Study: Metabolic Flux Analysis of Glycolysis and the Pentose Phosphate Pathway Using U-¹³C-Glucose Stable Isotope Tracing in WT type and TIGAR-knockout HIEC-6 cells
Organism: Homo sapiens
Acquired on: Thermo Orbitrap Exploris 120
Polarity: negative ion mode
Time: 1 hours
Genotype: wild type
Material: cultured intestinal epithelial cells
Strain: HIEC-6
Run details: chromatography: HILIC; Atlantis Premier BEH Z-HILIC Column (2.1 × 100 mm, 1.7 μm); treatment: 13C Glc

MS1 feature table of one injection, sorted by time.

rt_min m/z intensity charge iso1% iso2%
3.59 282.809 4.0e5 - - -
3.59 576.740 2.8e5 - - -
3.59 378.788 2.7e5 - - -
3.59 208.119 2.2e5 - - -
3.59 478.763 2.1e5 - - -
3.59 650.673 1.9e5 - - -
3.59 476.766 1.9e5 - - -
3.59 308.851 1.9e5 - - -
3.59 382.783 1.7e5 - - -
3.59 548.899 1.3e6 1 14 36
3.59 336.971 7.8e5 - - -
3.59 304.856 7.2e5 - - -
3.59 230.923 5.9e5 - - -
3.59 434.948 5.8e5 - - -
3.59 744.853 4.6e5 - - -
3.59 404.830 4.4e5 - - -
3.59 116.972 3.2e5 - - -
3.59 532.925 2.7e5 - - -
3.59 674.717 2.7e5 - - -
3.59 630.902 2.5e5 - - -
3.59 772.694 2.5e5 - - -
3.59 574.742 2.4e5 - - -
3.59 309.906 1.9e5 - - -
3.59 602.782 1.9e5 - - -
3.59 748.649 1.9e5 - - -
3.59 774.691 1.8e5 - - -
3.59 870.671 1.7e5 - - -
3.59 402.833 4.7e5 - - -
3.59 600.784 3.6e5 - - -
3.59 598.787 3.2e5 1 11 -
3.59 698.761 3.1e5 - - -
3.59 502.807 2.8e5 - - -
3.59 232.921 2.6e5 - - -
3.59 696.764 2.4e5 - - -
3.59 167.939 2.1e5 - - -
3.59 798.736 1.7e5 - - -
3.60 426.877 1.2e6 1 10 55
3.60 191.984 4.7e5 - - -
3.60 818.785 3.1e5 1 19 84
3.60 796.739 2.9e5 - - -
3.60 500.810 2.7e5 - - -
3.60 430.930 2.5e5 - - -
3.60 407.883 2.2e5 1 27 52
3.60 916.762 1.8e5 - - -
3.60 354.943 1.2e6 1 11 8
3.60 646.876 1.1e6 1 14 40
3.60 452.920 8.0e5 1 15 12
3.60 524.854 6.6e5 1 11 57
3.60 622.831 6.4e5 1 12 66
3.60 529.905 6.3e5 1 21 24
3.60 353.948 5.6e5 - - -
3.60 238.994 4.8e5 - - -
3.60 720.809 3.9e5 1 21 97
3.60 451.925 3.3e5 - - -
3.60 528.907 2.6e5 - - -
3.60 794.741 2.3e5 - - -
3.60 894.716 1.9e5 - - -
3.60 842.830 1.8e5 - - -
3.60 700.759 1.7e5 - - -
3.61 505.860 2.1e5 - - -
3.61 746.851 2.0e5 - - -
3.61 333.951 7.7e5 1 9 8
3.62 146.046 3.3e5 - - -
3.62 858.720 1.7e5 - - -
3.64 118.041 7.2e5 - - -
3.64 75.009 5.8e5 - - -
3.64 85.004 4.5e5 - - -
3.64 95.014 1.9e5 - - -
3.65 92.034 1.6e6 - - -
3.65 105.038 3.5e5 - - -
3.65 161.046 3.5e5 - - -
3.65 123.048 3.5e5 - - -
3.65 163.840 2.6e5 - - -
3.65 136.892 1.8e5 - - -
3.65 221.053 1.0e6 - - -
3.65 191.984 6.7e5 - - -
3.65 185.076 5.7e5 - - -
3.65 367.105 4.7e5 1 14 -
3.65 373.125 3.5e5 - - -
3.65 223.050 3.3e5 - - -
3.65 307.084 3.2e5 1 11 -
3.65 143.035 3.0e5 - - -
3.65 114.949 2.2e5 - - -
3.65 263.059 1.8e5 - - -
3.66 179.056 1.4e6 - - -
3.66 101.024 9.1e5 - - -
3.66 118.041 7.0e5 - - -
3.66 98.949 3.1e5 - - -
3.67 244.094 1.6e6 1 12 -
3.67 173.057 3.5e5 - - -
3.67 235.980 2.0e5 - - -
3.68 179.056 1.1e6 - - -
3.68 218.958 3.4e5 - - -
3.68 190.986 2.8e5 - - -
3.68 258.110 2.0e5 - - -
3.69 132.946 1.3e6 - - -
3.69 431.928 7.7e5 1 11 15
3.69 529.905 6.1e5 1 25 24
3.69 532.925 2.6e5 1 17 34
3.69 526.852 1.8e5 - - -
3.69 336.971 8.0e5 - - -
3.69 238.994 5.0e5 - - -
3.69 332.953 3.6e5 - - -
3.69 528.907 2.5e5 - - -
3.69 430.930 2.5e5 - - -
3.69 882.765 2.1e5 - - -
3.70 548.899 9.7e5 1 13 36
3.70 434.948 5.3e5 1 14 23
3.70 686.811 4.9e5 1 18 51
3.70 116.929 4.6e5 - - -
3.70 744.853 4.3e5 1 20 54
3.70 630.902 2.5e5 1 26 42
3.70 622.831 2.3e5 1 22 87
3.70 662.767 1.7e5 1 23 94
3.70 408.911 1.7e5 - - -
3.70 588.834 3.4e5 1 14 46
3.70 842.830 2.2e5 - - -
3.71 646.876 8.1e5 1 18 45
3.71 786.786 2.0e5 - - -
3.71 720.809 1.8e5 1 22 72
3.71 310.934 1.7e5 - - -
3.71 74.024 9.2e5 - - -
3.71 118.041 7.1e5 - - -
3.71 173.057 3.9e5 1 8 -
3.71 784.788 3.2e5 - - -
3.71 235.979 2.4e5 - - -
3.72 179.056 1.2e6 1 9 -
3.72 85.029 1.0e6 - - -
3.72 101.024 1.0e6 1 6 5
3.72 167.066 1.9e5 - - -
3.72 161.046 5.5e5 - - -
3.72 185.076 4.9e5 - - -
3.73 216.099 2.3e5 - - -
3.73 253.145 2.0e5 - - -
3.73 191.984 6.2e5 - - -
3.73 119.017 3.1e5 - - -
3.73 208.119 2.8e5 - - -
3.73 74.025 2.0e5 - - -
3.74 92.034 1.1e6 - - -
3.74 221.031 3.7e5 - - -
3.74 273.120 2.3e5 - - -
3.74 134.047 2.4e5 - - -
3.75 236.971 1.7e6 - - -
3.75 83.025 2.0e5 - - -
3.76 168.989 6.4e5 1 5 -
3.76 116.972 4.0e5 - - -
3.77 98.949 6.0e5 - - -
3.77 100.946 1.9e5 - - -
3.77 148.007 6.6e5 1 4 5
3.77 212.023 5.6e5 - - -
3.77 117.929 4.3e5 - - -
3.77 159.939 3.8e5 1 8 -
3.77 86.007 2.4e5 - - -
3.78 70.984 2.2e5 - - -
3.78 191.984 6.8e5 - - -
3.78 160.936 4.3e5 - - -
3.78 114.949 4.2e5 - - -
3.78 190.986 3.3e5 - - -
3.78 236.953 2.7e5 - - -
3.79 92.928 2.4e5 - - -
3.79 168.989 6.3e5 - - -
3.79 98.949 5.1e5 - - -
3.80 165.837 4.1e5 - - -
3.80 187.885 1.7e5 - - -
3.80 92.928 3.1e5 - - -
3.80 137.892 1.7e5 - - -
3.81 116.972 6.2e5 - - -
3.81 195.906 3.2e5 - - -
3.81 118.970 2.0e5 - - -
3.81 191.984 7.4e5 - - -
3.81 130.087 3.9e5 - - -
3.82 92.928 3.7e5 - - -
3.82 116.972 6.5e5 1 4 36
3.82 92.928 3.7e5 - - -
3.83 217.003 7.1e5 1 8 -
3.83 168.989 5.6e5 1 5 -
3.83 94.925 2.4e5 - - -
3.83 135.895 8.3e5 - - -
3.83 191.984 7.0e5 - - -
3.83 132.900 3.7e5 - - -
3.83 317.977 1.7e5 - - -
3.84 160.936 3.1e5 - - -
3.84 187.885 2.5e5 - - -
3.84 189.882 1.9e5 - - -
3.84 164.840 1.7e5 - - -
3.85 119.947 2.2e5 - - -
3.85 135.895 1.3e6 - - -
3.85 168.989 6.3e5 - - -
3.85 98.949 4.1e5 - - -
3.86 162.842 2.0e5 - - -
3.86 167.834 7.2e5 - - -
3.86 114.934 2.4e5 - - -
3.86 164.840 1.7e5 - - -
3.87 191.984 7.8e5 - - -
3.87 160.935 4.9e5 - - -
3.87 168.836 4.8e5 - - -
3.87 313.021 3.3e5 - - -
3.87 146.863 2.6e5 - - -
3.87 295.050 1.4e6 1 9 38
3.87 311.024 8.3e5 - - -
3.87 170.833 7.4e5 - - -
3.87 338.043 5.9e5 - - -
3.87 452.007 2.5e5 - - -
3.87 256.236 1.7e5 - - -
3.87 144.866 6.5e5 - - -
3.87 146.863 5.9e5 - - -
3.87 192.856 3.4e5 - - -
3.87 320.098 2.3e5 - - -
3.87 587.079 1.7e5 - - -
3.88 89.024 1.3e6 - - -
3.88 99.926 4.8e5 - - -
3.88 281.249 3.1e5 - - -
3.88 235.979 3.1e5 - - -
3.88 595.149 2.9e5 - - -
3.88 364.965 2.4e5 - - -
3.88 789.200 6.7e5 1 27 -
3.88 370.959 4.7e5 - - -
3.88 567.087 3.2e5 - - -
3.88 569.066 1.7e5 - - -
3.89 335.068 1.3e6 - - -
3.89 1011.325 3.6e5 - - -
3.89 209.155 3.5e5 - - -
3.89 132.030 3.0e5 - - -
3.89 355.034 2.4e5 - - -
3.89 153.869 1.8e5 - - -
3.89 774.229 3.4e5 - - -
3.89 92.034 2.4e5 - - -
3.90 272.054 1.3e6 - - -
3.90 89.024 8.6e5 - - -
3.90 168.989 8.4e5 - - -
3.90 236.844 4.6e5 - - -
3.90 217.854 3.2e5 - - -
3.90 235.076 3.2e5 - - -
3.90 214.859 2.2e5 - - -
3.90 511.219 6.5e5 - - -
3.90 757.252 5.7e5 - - -
3.90 237.338 5.5e5 - - -
3.90 240.084 4.0e5 - - -
3.90 494.192 3.5e5 - - -
3.91 79.957 1.8e6 - - -
3.91 354.030 1.2e6 - - -
3.91 532.107 7.7e5 - - -
3.91 130.087 5.5e5 - - -
3.91 137.892 5.1e5 - - -
3.91 236.846 4.7e5 - - -
3.91 341.969 3.8e5 - - -
3.91 236.877 3.2e5 - - -
3.91 269.831 2.3e5 - - -
3.91 355.028 4.4e5 - - -
3.91 237.340 4.2e5 - - -
3.91 411.156 3.9e5 - - -
3.91 136.007 3.3e5 - - -
3.92 338.016 1.4e6 1 27 -
3.92 120.032 4.0e5 - - -
3.92 607.122 3.9e5 - - -
3.92 367.966 3.9e5 - - -
3.92 281.098 3.9e5 - - -
3.92 143.916 3.8e5 - - -
3.92 111.020 2.4e5 - - -
3.92 173.057 9.9e5 - - -
3.92 353.032 9.8e5 - - -
3.92 335.022 9.5e5 - - -
3.92 531.110 3.3e5 - - -
3.92 735.272 3.1e5 - - -
3.92 533.106 3.1e5 - - -
3.92 267.066 3.0e5 - - -
3.92 256.236 2.2e5 - - -
3.92 105.019 2.1e5 - - -
3.92 773.227 1.3e6 - - -
3.92 85.579 4.9e5 - - -
3.92 272.982 3.5e5 - - -
3.92 85.468 2.6e5 - - -
3.93 569.087 1.6e6 - - -
3.93 775.223 2.9e5 - - -
3.93 568.070 2.0e5 - - -
3.93 118.993 1.8e5 - - -
3.93 331.983 1.1e6 - - -
3.93 223.028 7.4e5 - - -
3.93 281.249 2.3e5 - - -
3.93 179.056 2.1e5 - - -
3.94 392.982 5.5e5 - - -
3.94 85.004 3.5e5 - - -
3.94 209.077 2.3e5 - - -
3.94 1033.306 2.3e5 - - -
3.94 114.056 1.7e5 - - -
3.94 364.964 3.7e5 - - -
3.94 620.234 3.2e5 - - -
3.94 156.945 2.5e5 - - -
3.94 595.149 2.3e5 - - -
3.94 98.025 1.7e5 - - -
3.95 216.854 1.4e6 - - -
3.95 201.026 9.2e5 - - -
3.95 190.859 8.9e5 - - -
3.95 255.233 7.2e5 - - -
3.95 159.939 6.6e5 - - -
3.95 112.922 3.4e5 - - -
3.95 436.033 1.8e5 - - -
3.95 571.104 1.7e5 - - -
3.95 322.069 1.7e6 - - -
3.95 144.866 1.1e6 - - -
3.95 146.863 7.6e5 - - -
3.95 217.003 6.5e5 - - -
3.95 192.856 5.3e5 - - -
3.95 338.043 3.4e5 - - -
3.95 209.155 2.8e5 - - -
3.95 300.944 2.1e5 - - -
3.95 156.991 1.9e5 - - -
3.95 161.914 1.7e5 - - -
3.96 295.050 1.4e6 1 10 34
3.96 170.833 8.3e5 - - -
3.96 168.836 5.8e5 - - -
3.96 172.830 4.2e5 1 17 47
3.96 169.831 2.3e5 - - -
3.96 313.021 2.2e5 - - -
3.96 118.927 2.0e5 - - -
3.96 153.869 1.9e5 - - -
3.96 138.890 1.7e5 - - -
3.96 128.035 1.6e6 - - -
3.96 132.900 8.3e5 - - -
3.96 117.929 6.2e5 - - -
3.96 137.892 5.7e5 - - -
3.96 210.931 2.2e5 - - -
3.96 187.885 2.1e5 - - -
3.97 92.928 3.5e5 - - -
3.97 238.969 2.6e5 - - -
3.97 94.925 2.6e5 - - -
3.97 160.935 1.5e6 - - -
3.97 195.906 1.0e6 - - -
3.97 159.939 9.0e5 - - -
3.97 114.934 6.5e5 - - -
3.97 146.966 3.3e5 - - -
3.97 154.947 2.5e5 - - -
3.97 119.947 2.5e5 - - -
3.97 304.979 2.3e5 - - -
3.98 401.097 6.7e5 - - -
3.98 119.017 6.3e5 - - -
3.98 483.101 1.3e6 - - -
3.98 567.006 1.2e6 - - -
3.98 649.009 1.2e6 - - -
3.98 647.107 8.2e5 - - -
3.98 485.003 6.0e5 - - -
3.98 316.979 6.0e5 - - -
3.98 403.000 5.0e5 - - -
3.98 457.938 2.1e5 - - -
3.99 563.986 1.3e6 - - -
3.99 574.994 1.0e6 - - -
3.99 644.991 8.1e5 - - -
3.99 447.035 7.7e5 - - -
3.99 562.988 7.5e5 - - -
3.99 410.987 4.7e5 - - -
3.99 218.958 4.4e5 - - -
3.99 373.011 1.4e6 - - -
3.99 283.029 4.6e5 - - -
3.99 365.031 4.6e5 - - -
4.00 633.065 1.6e6 - - -
4.00 1019.005 1.2e6 - - -
4.00 645.989 1.1e6 - - -
4.00 305.038 1.0e6 - - -
4.00 469.047 9.5e5 - - -
4.00 937.003 1.5e6 - - -
4.00 291.007 1.4e6 - - -
4.00 223.013 1.1e6 - - -
4.00 398.982 1.0e6 - - -
4.00 607.133 8.0e5 - - -
4.01 308.031 8.5e5 - - -
4.01 783.026 7.6e5 - - -
4.01 991.027 5.4e5 - - -
4.01 469.049 1.7e6 - - -
4.01 537.017 1.7e6 - - -
4.01 619.019 1.7e6 - - -
4.01 390.034 1.5e6 - - -
4.01 879.546 1.5e6 - - -
4.01 882.052 1.1e6 - - -
4.01 137.759 8.3e5 - - -
4.01 949.024 7.0e5 - - -
4.01 106.895 4.7e5 - - -
4.01 455.014 1.5e6 - - -
4.01 127.001 1.5e6 - - -
4.01 106.784 1.4e6 - - -
4.01 209.004 7.0e5 - - -
4.02 200.973 9.8e5 - - -
4.02 990.026 9.4e5 - - -
4.02 117.258 7.2e5 - - -
4.02 939.001 5.1e5 - - -
4.02 701.023 1.3e6 - - -
4.02 96.757 8.2e5 - - -
4.02 76.256 7.7e5 - - -
4.03 106.784 1.5e6 - - -
4.03 1014.531 9.8e5 - - -
4.03 800.049 1.7e6 - - -
4.03 158.260 7.5e5 - - -
4.03 117.258 7.1e5 - - -
4.03 178.761 5.4e5 - - -
4.04 203.074 1.4e6 - - -
4.04 973.530 1.1e6 - - -
4.05 88.672 1.0e6 - - -
4.05 607.122 8.9e5 - - -
4.05 137.759 7.1e5 - - -
4.05 862.033 1.1e6 - - -
4.05 97.784 5.4e5 - - -
